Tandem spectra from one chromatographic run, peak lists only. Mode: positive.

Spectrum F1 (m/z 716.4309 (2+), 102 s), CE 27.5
133.0866 999
149.8701 93
177.1134 264
445.2321 109
464.5767 114
994.7190 118
1079.5007 113

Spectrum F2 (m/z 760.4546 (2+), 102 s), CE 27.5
108.0472 84
117.3861 79
133.0865 999
134.6739 82
136.2336 89
177.1130 285
239.7318 106
241.8069 90
371.9811 119
372.1745 113
376.6290 87
521.7297 108
576.5101 103
586.2229 112
674.9933 127

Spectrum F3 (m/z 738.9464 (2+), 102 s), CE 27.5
111.0435 116
131.0711 153
131.5930 117
133.0863 999
153.2058 119
157.4413 95
162.0546 95
175.0972 100
177.1130 215
185.3195 118
210.8694 94
259.1434 101
419.1507 110
629.1140 112
692.2130 104
1069.8212 119
1289.8424 149

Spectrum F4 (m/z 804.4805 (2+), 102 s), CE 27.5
126.4240 114
133.0865 999
171.7307 131
172.2031 139
177.1121 399
201.1648 150
205.4648 173
393.6012 190
454.4174 196
1538.6014 268

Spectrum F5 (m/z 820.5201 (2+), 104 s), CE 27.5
133.0863 999
134.8390 197
139.3387 171
172.3909 219
178.0906 203
201.6128 221
305.8872 261
306.1040 290
403.1894 407
441.5999 335
702.7303 305
1219.6393 398
1571.5078 486

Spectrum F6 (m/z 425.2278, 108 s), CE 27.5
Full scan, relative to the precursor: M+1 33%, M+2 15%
73.0682 149
91.9484 310
91.9533 286
93.9579 146
135.0737 159
167.9620 166
209.0225 177
229.1873 212
350.4286 191
406.0429 199
425.2308 999

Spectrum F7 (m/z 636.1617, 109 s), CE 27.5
63.9062 189
78.9255 191
89.0604 312
91.9522 776
98.9182 213
559.1497 352
577.1465 257
636.1661 999

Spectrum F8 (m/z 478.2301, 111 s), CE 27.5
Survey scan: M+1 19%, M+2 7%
86.0968 190
104.1075 999
162.9563 31
419.1612 193
478.2349 37

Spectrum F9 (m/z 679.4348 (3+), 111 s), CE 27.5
158.7111 29
166.5979 30
210.9781 36
222.0926 33
242.1707 32
363.1761 44
371.6301 39
679.4416 999
1210.4474 56
1253.9084 68
1567.5059 52
1875.5259 58

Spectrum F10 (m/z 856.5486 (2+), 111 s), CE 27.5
133.0860 999
158.0122 184
180.1746 206
254.0069 238
307.2640 713
527.0809 309

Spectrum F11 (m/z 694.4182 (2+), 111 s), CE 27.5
101.3000 290
101.9249 280
133.0867 999
239.1493 352
245.1439 300
1059.5685 385

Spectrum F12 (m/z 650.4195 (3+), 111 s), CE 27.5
140.8814 531
202.3484 732
387.0468 784
520.5936 862
1409.4742 999

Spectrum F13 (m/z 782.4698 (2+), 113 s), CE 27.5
111.0440 159
133.0862 999
151.7935 145
153.7785 169
177.1123 277
184.0753 243
194.1835 179
195.3275 190
207.2967 160
218.2066 202
247.6758 190
252.5983 233
272.1718 212
281.2458 231
492.6340 240

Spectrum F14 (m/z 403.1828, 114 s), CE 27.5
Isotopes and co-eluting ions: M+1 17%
57.9445 39
88.0927 54
91.9486 122
91.9545 77
146.9822 604
164.9931 59
257.2121 595
356.1754 49
398.7259 52
403.1864 999

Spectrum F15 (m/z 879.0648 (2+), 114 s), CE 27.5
133.0857 999
139.6099 217
152.5147 175
159.2058 164
178.0960 210
188.8511 187
203.0696 220
226.2595 200
307.2642 635
361.4291 278
732.3116 310
778.7726 311
843.2239 330
1071.4705 434
1258.1788 312
1518.8586 341

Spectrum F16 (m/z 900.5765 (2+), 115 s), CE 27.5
133.0860 999
172.2680 297
177.1131 815
187.8409 313
229.7541 333
276.3328 421
306.6652 352
307.2658 994

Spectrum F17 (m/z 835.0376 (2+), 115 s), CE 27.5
126.4648 168
129.4746 171
133.0858 999
152.8854 213
154.1431 176
177.1122 184
235.2106 208
307.2647 571
503.7812 312
754.7974 370
1042.9485 364
1668.6462 400

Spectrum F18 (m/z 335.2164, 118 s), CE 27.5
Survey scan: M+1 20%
91.9530 5
335.2204 999

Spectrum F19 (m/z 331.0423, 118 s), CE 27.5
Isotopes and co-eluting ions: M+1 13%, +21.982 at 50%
78.0129 358
91.9535 860
141.1361 413
145.8929 403
225.0548 516
243.0656 761
269.0485 503
272.9194 436
279.7887 410
287.0560 999

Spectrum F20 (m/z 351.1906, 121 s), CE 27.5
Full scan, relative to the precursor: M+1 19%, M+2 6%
91.9504 999
111.9408 583

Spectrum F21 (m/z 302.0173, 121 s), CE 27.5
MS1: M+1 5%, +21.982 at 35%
70.0657 163
91.9497 325
112.0998 999

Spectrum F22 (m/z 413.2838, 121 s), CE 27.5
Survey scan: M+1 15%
52.9377 23
91.9506 119
237.1091 33
353.0277 49
413.2891 999

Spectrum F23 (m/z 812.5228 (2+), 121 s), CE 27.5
123.5614 147
126.5178 154
133.0858 999
153.2009 235
156.3891 205
220.8702 235
266.3463 263
279.2359 282
307.2632 468
413.1104 270
417.9170 285
468.7213 273
764.2413 301
913.7123 404

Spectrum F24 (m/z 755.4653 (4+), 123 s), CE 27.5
209.7507 63
226.1406 52
239.1918 52
250.3281 57
269.5414 54
328.9566 62
385.6458 73
442.9687 59
626.7974 77
755.4759 999
1565.2272 99
1734.4626 93

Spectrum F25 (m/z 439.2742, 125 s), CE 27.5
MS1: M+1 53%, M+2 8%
219.1752 999
221.1114 306
439.2791 110

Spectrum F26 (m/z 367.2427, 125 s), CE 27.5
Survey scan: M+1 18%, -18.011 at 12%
58.9552 26
91.9474 24
91.9528 36
129.9721 25
156.1754 37
247.0738 24
367.2466 999

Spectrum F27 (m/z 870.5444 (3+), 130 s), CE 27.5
281.2484 423
287.1495 304
301.4603 284
307.2643 391
309.2805 999
357.3566 273
392.9500 306
420.6745 307
480.2316 277
699.2225 345
840.0653 351
1274.8468 365
2339.1655 476

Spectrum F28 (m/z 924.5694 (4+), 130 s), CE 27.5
309.2812 999
320.4780 441
387.9997 542
453.0493 574
501.8358 515
509.1159 762
856.0962 681

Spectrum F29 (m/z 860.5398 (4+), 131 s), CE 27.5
240.8855 476
281.2491 758
307.6033 614
309.2795 779
377.4843 654
460.9435 642
846.3779 683
1176.4857 999
1636.2573 907
2364.7788 908

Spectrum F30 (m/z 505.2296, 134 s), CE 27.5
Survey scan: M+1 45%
58.9798 399
72.8946 461
91.9506 999
101.0019 564
141.8736 477
144.0558 509
146.9817 519
250.7994 493
488.3397 590
505.2312 853

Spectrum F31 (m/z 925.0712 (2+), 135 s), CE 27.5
132.8192 95
133.0861 999
141.5217 107
162.3857 108
177.1110 159
184.4096 136
185.1836 166
208.2371 146
248.6062 131
267.3428 162
309.2807 279
340.1123 151

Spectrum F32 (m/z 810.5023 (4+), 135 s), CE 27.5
262.8132 493
307.2644 999
314.0771 568
336.2919 598
552.8110 618
586.1774 596
934.3252 809
1138.2885 637
1764.9260 790
1806.1045 746
1952.6511 749
1961.2782 751
2360.1785 867

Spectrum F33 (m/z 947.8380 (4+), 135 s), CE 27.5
263.1823 256
309.2797 999
838.4396 397
1374.1077 352
1938.0134 431
3112.3748 465

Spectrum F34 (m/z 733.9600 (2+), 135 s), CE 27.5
112.4785 146
133.0860 999
134.5088 155
134.7738 144
159.7832 148
173.0359 145
177.1135 257
178.6469 142
195.0988 156
281.2495 183
324.8921 154
778.2598 157
812.1212 182
1124.7161 156
1268.7780 165

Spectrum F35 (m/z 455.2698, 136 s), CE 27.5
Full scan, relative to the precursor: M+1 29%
120.0812 234
219.1750 999
237.1064 181
455.2737 79

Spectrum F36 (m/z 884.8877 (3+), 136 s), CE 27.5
184.0737 542
283.1755 343
309.2796 999
518.3275 512
745.5669 385
841.6491 375

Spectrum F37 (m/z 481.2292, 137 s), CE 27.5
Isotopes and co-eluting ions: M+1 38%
59.0421 77
91.9487 246
91.9545 189
104.1070 118
146.9828 513
184.0745 305
314.9814 94
369.0967 108
481.2338 999

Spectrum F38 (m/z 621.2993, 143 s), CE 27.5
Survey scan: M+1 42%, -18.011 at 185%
60.9691 144
91.9519 999
165.9308 169
171.1176 174
189.1652 239
203.1798 259
269.2272 730
287.2380 561
361.2745 786
410.2348 188
586.1267 199

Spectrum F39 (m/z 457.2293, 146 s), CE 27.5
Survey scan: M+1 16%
54.9540 29
91.9495 36
91.9541 40
146.9821 511
172.8632 28
193.2345 29
311.2579 236
376.1021 29
413.2055 32
457.2340 999

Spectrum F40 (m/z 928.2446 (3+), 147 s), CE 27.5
212.1778 145
239.1495 167
256.5942 144
307.2655 999
309.2794 549
413.0152 177
433.3932 202

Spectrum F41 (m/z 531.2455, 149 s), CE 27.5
50.0699 137
61.9546 154
91.9503 885
104.1074 284
146.9823 787
184.0746 304
305.0807 166
531.2534 999

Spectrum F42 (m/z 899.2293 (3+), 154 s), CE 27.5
193.8066 59
205.0923 57
221.1393 95
239.1493 123
268.4868 65
279.9989 68
283.1759 153
285.1279 79
296.6169 93
307.2647 554
308.2688 169
309.2794 999
310.2842 130
327.2014 132
426.2048 77
444.7008 94
463.2558 89
472.6266 80

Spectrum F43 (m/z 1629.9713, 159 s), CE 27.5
141.8738 133
146.9827 166
156.3790 156
299.2335 169
359.3340 189
483.2502 909
507.2514 999
542.3228 410
566.3224 320
587.9313 212

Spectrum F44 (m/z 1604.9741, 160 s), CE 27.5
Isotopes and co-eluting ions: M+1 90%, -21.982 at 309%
146.9821 55
483.2492 999
483.3168 44
507.2496 571
542.3230 624
543.3281 40
548.2094 36
566.3232 290
579.3408 43
636.2313 31
725.0195 32
730.2407 35

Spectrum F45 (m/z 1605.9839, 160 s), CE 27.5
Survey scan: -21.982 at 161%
146.9818 98
337.2786 60
356.5589 33
365.2529 32
483.2492 999
484.2529 299
487.3279 37
507.2498 625
508.2514 202
542.3233 635
542.3994 44
543.3245 272
566.3239 346
567.3272 115

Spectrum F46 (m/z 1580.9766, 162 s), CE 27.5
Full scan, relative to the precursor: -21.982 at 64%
146.9825 43
483.2500 999
534.3611 36
542.3238 720

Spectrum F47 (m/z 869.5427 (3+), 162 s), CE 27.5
199.0966 108
221.1381 102
239.1494 200
243.1239 142
283.1748 176
307.2638 753
308.2663 108
309.2791 999
310.2838 93
327.2030 203
331.1782 107
371.2296 100
415.2577 130
419.2374 94
681.3920 102
1453.4454 118
1528.0021 115
2426.2754 140

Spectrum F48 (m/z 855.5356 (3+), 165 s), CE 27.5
177.1129 273
195.1227 45
199.0974 36
221.1383 50
239.1498 79
243.1233 34
283.1759 67
283.2641 44
287.1512 40
307.2655 106
309.2797 999
310.2831 213
327.2035 71
331.1770 35
371.2299 67
507.2816 44
2248.2036 32

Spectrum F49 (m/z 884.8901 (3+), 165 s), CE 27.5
195.1231 31
221.1389 53
239.1493 73
283.1770 72
283.2626 55
287.1484 35
307.2642 131
308.2674 41
309.2795 999
310.2834 194
327.2033 63
371.2300 72
415.2538 43
419.2300 41
463.2576 49
503.3104 33
1253.1749 37

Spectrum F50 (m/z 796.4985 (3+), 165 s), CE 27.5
175.0972 54
177.1132 271
199.0980 41
221.1385 45
239.1495 47
283.1770 133
283.2607 56
287.1499 83
307.2631 143
309.2798 999
310.2832 151
327.2029 86
371.2286 75
375.2025 63
431.6916 44
697.7722 49
930.4510 45
1695.4115 54

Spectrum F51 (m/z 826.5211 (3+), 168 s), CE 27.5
175.0961 44
177.1127 310
195.1237 54
221.1384 53
239.1497 61
243.1238 40
281.2482 50
283.1751 109
283.2646 123
287.1501 57
307.2647 101
309.2797 999
310.2830 230
327.2033 82
331.1774 65
371.2281 55
415.2567 53
419.2296 49

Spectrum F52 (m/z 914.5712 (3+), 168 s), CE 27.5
195.1235 38
221.1396 37
239.1507 59
283.1756 90
283.2651 41
287.1508 32
307.2654 46
309.2795 999
310.2829 200
327.2029 64
331.1775 35
371.2289 45
375.2024 39
415.2593 43
419.2312 32

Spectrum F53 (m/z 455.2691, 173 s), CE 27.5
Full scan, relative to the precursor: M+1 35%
85.0525 263
90.0377 47
91.9499 41
120.0813 339
121.0893 46
146.0605 172
152.0533 192
161.0718 39
163.1125 46
175.0867 57
176.0945 53
189.1032 113
203.1187 532
235.0907 854
236.0986 723
237.1068 66
343.1488 67
399.2114 999

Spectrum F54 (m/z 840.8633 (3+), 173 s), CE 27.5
175.0967 55
177.1126 186
184.0735 39
199.0970 34
221.1389 40
239.1499 64
243.1237 38
283.1759 77
283.2638 46
309.2796 999
310.2829 160
327.2018 67
331.1761 37
371.2297 35
375.2043 46

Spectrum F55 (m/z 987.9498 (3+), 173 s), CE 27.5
221.1389 30
239.1498 41
265.2514 31
283.1752 43
309.2798 999
310.2835 225
327.2028 56
341.0664 34
371.2299 45
375.2021 46
415.2561 33
463.2584 50
555.3442 33
2362.8748 48

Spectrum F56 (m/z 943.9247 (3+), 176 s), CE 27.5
221.1394 52
239.1496 44
283.1752 73
287.1498 31
309.2796 999
310.2827 246
327.2026 62
371.2278 51

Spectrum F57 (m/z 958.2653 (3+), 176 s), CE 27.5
221.1391 51
239.1492 45
283.1762 45
307.2639 131
309.2797 999
310.2827 164
327.2028 45
371.2289 64
375.2008 33
415.2589 32
419.2294 51
463.2564 31

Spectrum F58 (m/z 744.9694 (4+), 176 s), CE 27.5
221.1402 48
239.1501 36
283.1762 105
283.2644 58
309.2800 999
310.2836 132
327.2013 87
371.2279 54
375.2030 46
415.2596 44
500.4118 35
503.3056 58
507.0802 33
522.8779 37
530.0496 37
723.5165 37
1669.8687 52

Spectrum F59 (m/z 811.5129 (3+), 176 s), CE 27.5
175.0973 40
177.1128 203
239.1496 65
243.1243 43
283.1762 78
283.2655 50
287.1502 40
309.2795 999
310.2829 192
327.2039 54
331.1771 40
371.2303 47
415.2590 32
419.2321 34
459.2839 33
463.2562 33

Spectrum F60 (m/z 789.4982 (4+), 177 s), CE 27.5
221.1403 51
239.1496 56
283.1776 54
283.2643 55
309.2794 999
309.3142 40
310.2832 236
327.2039 42
331.1785 35
371.2305 48
375.2045 45
415.2570 32
419.2304 50
459.2850 32
503.3091 36
1956.1541 34
2320.3464 40
2348.7207 32

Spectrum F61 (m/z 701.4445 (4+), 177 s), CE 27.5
195.1230 71
215.0762 83
239.1488 86
243.1247 69
283.2641 262
309.2792 999
310.2826 229
367.8835 86
1853.4784 128
2156.4788 128

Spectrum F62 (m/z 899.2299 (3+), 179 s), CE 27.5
221.1397 38
239.1500 66
283.1766 63
287.1503 33
309.2797 999
310.2829 158
327.2028 50
371.2288 49
375.2019 34
415.2543 37
419.2260 36

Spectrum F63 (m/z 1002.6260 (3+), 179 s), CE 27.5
283.1764 54
307.2649 72
309.2795 999
310.2827 219
311.2849 37
327.2031 50
371.2282 45
415.2546 46
419.2329 31
1226.8141 33
1361.0983 39
1468.6130 33

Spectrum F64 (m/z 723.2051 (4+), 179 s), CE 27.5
199.0962 41
221.1390 39
239.1500 61
243.1239 34
283.1760 72
283.2638 77
309.2796 999
310.2826 170
327.2023 63
371.2289 49
415.2560 57
419.2269 43
556.3641 32
802.8344 37
944.8099 30

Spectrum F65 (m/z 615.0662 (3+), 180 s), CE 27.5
129.2793 414
133.0863 993
150.7745 525
155.2197 495
177.1127 652
177.3546 503
214.4642 558
220.5589 540
270.7209 598
283.4028 619
345.7418 687
419.0771 650
545.7376 738
565.5926 867
1308.2474 999
1543.8147 904

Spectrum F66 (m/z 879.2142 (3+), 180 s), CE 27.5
184.0737 32
221.1392 35
239.1489 56
243.1243 34
283.1756 46
309.2796 999
310.2829 170
327.2028 57
331.1760 32
371.2301 41
375.2033 33

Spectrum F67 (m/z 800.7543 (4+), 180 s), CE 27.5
221.1387 43
239.1500 41
283.1758 76
309.2794 999
310.2828 301
327.2026 60
371.2297 43
415.2590 36
528.0369 32
834.7678 32
849.2186 32
3036.8313 38

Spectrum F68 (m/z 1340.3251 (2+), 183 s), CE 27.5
216.7097 83
309.2805 999
459.2510 150
518.3259 145
680.8816 115
748.5498 129
797.3824 137
1846.4427 143

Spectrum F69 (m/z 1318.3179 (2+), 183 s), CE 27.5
184.0742 142
191.0969 69
231.5305 74
232.2231 82
239.1178 74
309.2794 999
310.2819 134
328.9297 81
459.2512 159
476.7931 95
510.8128 91
518.3272 162
519.3329 96
867.7683 96
905.5041 97
2275.9233 167

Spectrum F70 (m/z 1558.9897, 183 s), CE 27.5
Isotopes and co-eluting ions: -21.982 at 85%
146.9822 76
151.3176 41
178.8326 45
182.6535 52
459.2494 999
469.2904 83
509.2667 472
510.3638 96
518.3248 720
568.3376 330
689.4752 97
938.1533 89

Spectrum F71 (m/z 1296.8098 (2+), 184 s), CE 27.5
180.6497 74
219.7049 96
235.4093 85
284.0342 89
309.2794 999
310.2843 310
392.3250 104
392.5003 104
459.2525 440
510.3544 116
518.3282 435
519.3337 261
528.3315 122
965.9838 112
1584.1714 122
1847.0334 143
2044.7948 158

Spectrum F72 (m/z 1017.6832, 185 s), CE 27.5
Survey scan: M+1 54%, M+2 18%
86.0967 38
104.1073 216
184.0740 999
478.3305 41
496.3413 157
522.3578 43

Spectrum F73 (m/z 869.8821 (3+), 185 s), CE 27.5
195.1241 38
221.1393 41
239.1498 58
243.1231 36
283.1761 63
287.1494 44
307.2642 158
309.2797 999
310.2834 100
327.2031 54
371.2287 45
375.2029 35
419.2280 40

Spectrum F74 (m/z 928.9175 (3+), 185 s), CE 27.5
239.1488 41
283.1756 45
309.2796 999
310.2827 164
327.2043 42
371.2270 46
415.2572 31

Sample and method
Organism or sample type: Mus musculus
Acquired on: Thermo Q Exactive Orbitrap
Study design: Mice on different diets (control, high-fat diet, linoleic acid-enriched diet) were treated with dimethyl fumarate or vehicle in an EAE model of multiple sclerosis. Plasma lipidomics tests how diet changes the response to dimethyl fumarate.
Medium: linoleic acid-enriched diet
Material: blood plasma
Treatment: vehicle
Run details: sample source: Plasma; chromatography: Reversed phase; Thermo Acclaim C30 (150 x 2.1mm,3um)
Title: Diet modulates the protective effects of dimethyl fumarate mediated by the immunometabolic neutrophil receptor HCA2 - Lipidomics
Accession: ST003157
